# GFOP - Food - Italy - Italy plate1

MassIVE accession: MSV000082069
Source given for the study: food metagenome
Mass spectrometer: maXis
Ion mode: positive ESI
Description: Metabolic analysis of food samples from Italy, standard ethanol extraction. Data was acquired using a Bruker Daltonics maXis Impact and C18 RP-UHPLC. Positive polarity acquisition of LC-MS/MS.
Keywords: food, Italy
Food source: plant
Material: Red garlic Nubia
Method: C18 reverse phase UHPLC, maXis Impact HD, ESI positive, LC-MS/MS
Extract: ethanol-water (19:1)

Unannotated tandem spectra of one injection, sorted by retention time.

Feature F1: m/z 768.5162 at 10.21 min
strong [>15%]: m/z 184.072 / 597.488 / 598.490
weak [<15%]: m/z 95.086 / 109.100 / 121.099 / 123.116 / 135.117 / 149.134 / 161.132 / 169.026 / 185.077 / 195.002 / 261.219 / 263.237 / 335.252 / 337.274 / 595.472 / 599.495

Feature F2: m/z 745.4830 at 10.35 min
strong [>15%]: m/z 148.997 / 184.072 / 573.486 / 574.488 / 597.488 / 619.469 / 620.470 / 745.476
weak [<15%]: m/z 131.080 / 261.220 / 313.272 / 335.257 / 465.248 / 467.257 / 468.255 / 571.475 / 575.496 / 598.494 / 599.501 / 601.517 / 602.532 / 623.521

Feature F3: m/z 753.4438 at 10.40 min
strong [>15%]: m/z 753.446
weak [<15%]: m/z 101.072 / 148.994 / 156.963 / 184.073 / 293.210 / 323.196 / 324.201 / 325.213 / 453.236 / 473.198 / 475.216 / 629.475

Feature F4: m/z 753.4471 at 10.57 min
strong [>15%]: m/z 313.272 / 325.208 / 337.273 / 338.280 / 575.503 / 576.506 / 753.444
weak [<15%]: m/z 148.999 / 156.961 / 184.073 / 245.226 / 263.234 / 314.279 / 323.196 / 451.223 / 473.203 / 475.216 / 629.471

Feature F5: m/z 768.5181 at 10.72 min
strong [>15%]: m/z 597.488 / 598.491
weak [<15%]: m/z 93.070 / 95.086 / 109.100 / 121.099 / 135.115 / 149.131 / 169.024 / 184.072 / 245.225 / 261.220 / 263.236 / 317.249 / 335.255 / 337.272 / 595.468 / 599.496

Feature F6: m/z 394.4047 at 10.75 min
strong [>15%]: m/z 394.402
weak [<15%]: m/z 130.156 / 131.160 / 198.181 / 212.197 / 214.213 / 226.215

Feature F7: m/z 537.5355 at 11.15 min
strong [>15%]: m/z 281.297 / 282.280 / 283.281 / 299.304
weak [<15%]: m/z 300.307 / 318.791 / 363.792 / 381.801 / 426.794 / 537.544

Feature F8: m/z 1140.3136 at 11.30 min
strong [>15%]: m/z 309.277 / 1140.318
weak [<15%]: m/z 310.280 / 1137.340 / 1137.825

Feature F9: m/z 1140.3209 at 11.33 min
strong [>15%]: m/z 309.280 / 1140.318
weak [<15%]: m/z 265.248 / 310.280 / 1137.349 / 1137.847 / 1138.340

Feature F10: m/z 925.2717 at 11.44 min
strong [>15%]: m/z 299.060 / 355.070 / 356.069 / 357.068 / 359.025 / 371.102 / 429.089 / 430.090 / 445.119 / 922.012
weak [<15%]: m/z 223.061 / 225.058 / 281.050 / 285.009 / 297.083 / 360.029 / 372.106 / 373.098 / 446.122 / 503.106 / 577.521 / 923.004

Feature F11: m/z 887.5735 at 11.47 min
strong [>15%]: m/z 591.260 / 592.266 / 608.263 / 609.271 / 610.272 / 887.568
weak [<15%]: m/z 531.242 / 532.241 / 548.241 / 549.252 / 550.254 / 559.228 / 560.242 / 590.258 / 593.269 / 611.274 / 869.559 / 870.562 / 871.572

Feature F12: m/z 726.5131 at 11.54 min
strong [>15%]: m/z 597.483 / 599.504 / 600.507 / 619.476
weak [<15%]: m/z 95.087 / 123.116 / 133.101 / 134.980 / 135.118 / 148.997 / 149.128 / 183.042 / 245.225 / 263.233 / 264.236 / 319.259 / 337.276 / 598.489 / 601.512 / 685.440 / 686.443 / 723.505

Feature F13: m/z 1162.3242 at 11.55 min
strong [>15%]: m/z 309.278 / 1162.334
weak [<15%]: m/z 310.280 / 1159.878 / 1160.359

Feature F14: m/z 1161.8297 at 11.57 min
strong [>15%]: m/z 309.277 / 1161.833
weak [<15%]: m/z 265.250 / 310.279 / 311.286 / 1159.350 / 1159.857

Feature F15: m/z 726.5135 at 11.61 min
strong [>15%]: m/z 337.273 / 599.502 / 600.507
weak [<15%]: m/z 95.086 / 107.085 / 109.101 / 121.100 / 123.118 / 133.100 / 134.980 / 137.131 / 155.010 / 161.134 / 183.040 / 263.237 / 264.240 / 597.483 / 598.493 / 601.509 / 619.473 / 685.439 / 723.489

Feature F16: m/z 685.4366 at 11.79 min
strong [>15%]: m/z 685.436

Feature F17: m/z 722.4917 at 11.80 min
strong [>15%]: m/z 495.267 / 551.328 / 607.391 / 663.455 / 685.437 / 686.440
weak [<15%]: m/z 148.997 / 439.204 / 496.271 / 552.333 / 553.339 / 595.470 / 608.395 / 609.399 / 664.458 / 665.462

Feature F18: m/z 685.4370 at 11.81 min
strong [>15%]: m/z 685.437

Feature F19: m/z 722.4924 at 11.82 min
strong [>15%]: m/z 495.266 / 551.329 / 607.392 / 663.454 / 685.436 / 686.439
weak [<15%]: m/z 148.997 / 439.204 / 496.270 / 552.333 / 595.469 / 599.501 / 608.396 / 609.398 / 664.457 / 665.460

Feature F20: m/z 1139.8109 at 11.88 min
strong [>15%]: m/z 309.278 / 1139.817
weak [<15%]: m/z 247.238 / 265.253 / 310.284 / 1137.848

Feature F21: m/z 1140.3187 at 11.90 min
strong [>15%]: m/z 309.279 / 1140.318
weak [<15%]: m/z 265.250 / 310.282 / 1137.351 / 1137.850 / 1138.344

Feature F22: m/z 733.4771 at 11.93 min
strong [>15%]: m/z 134.981 / 597.481 / 599.506 / 600.505 / 619.470 / 620.471 / 621.485 / 622.485 / 731.460 / 733.479
weak [<15%]: m/z 81.069 / 95.084 / 121.101 / 263.238 / 452.229 / 453.241 / 471.248 / 598.490 / 601.520 / 623.500 / 639.502 / 730.436

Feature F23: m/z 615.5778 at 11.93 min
strong [>15%]: m/z 615.581

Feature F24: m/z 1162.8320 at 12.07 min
strong [>15%]: m/z 309.279 / 1162.833
weak [<15%]: m/z 265.251 / 310.281 / 1159.862 / 1160.324 / 1160.384

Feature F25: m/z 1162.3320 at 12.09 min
strong [>15%]: m/z 309.277 / 1162.332
weak [<15%]: m/z 265.249 / 310.283 / 701.481 / 1159.343 / 1159.849 / 1160.301 / 1160.365

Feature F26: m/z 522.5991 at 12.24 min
strong [>15%]: m/z 270.277 / 522.598
weak [<15%]: m/z 283.262 / 381.338

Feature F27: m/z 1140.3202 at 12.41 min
strong [>15%]: m/z 1140.316
weak [<15%]: m/z 265.250 / 309.278 / 310.283 / 1137.341 / 1137.837 / 1138.327

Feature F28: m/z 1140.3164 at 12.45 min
strong [>15%]: m/z 309.278 / 1140.316
weak [<15%]: m/z 265.253 / 310.285 / 1137.841 / 1138.297 / 1138.355

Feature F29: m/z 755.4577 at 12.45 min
strong [>15%]: m/z 325.209 / 755.456
weak [<15%]: m/z 156.964 / 453.235 / 475.226 / 573.498 / 753.436

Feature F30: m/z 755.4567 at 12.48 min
strong [>15%]: m/z 475.217 / 753.444 / 755.461
weak [<15%]: m/z 325.208 / 453.233
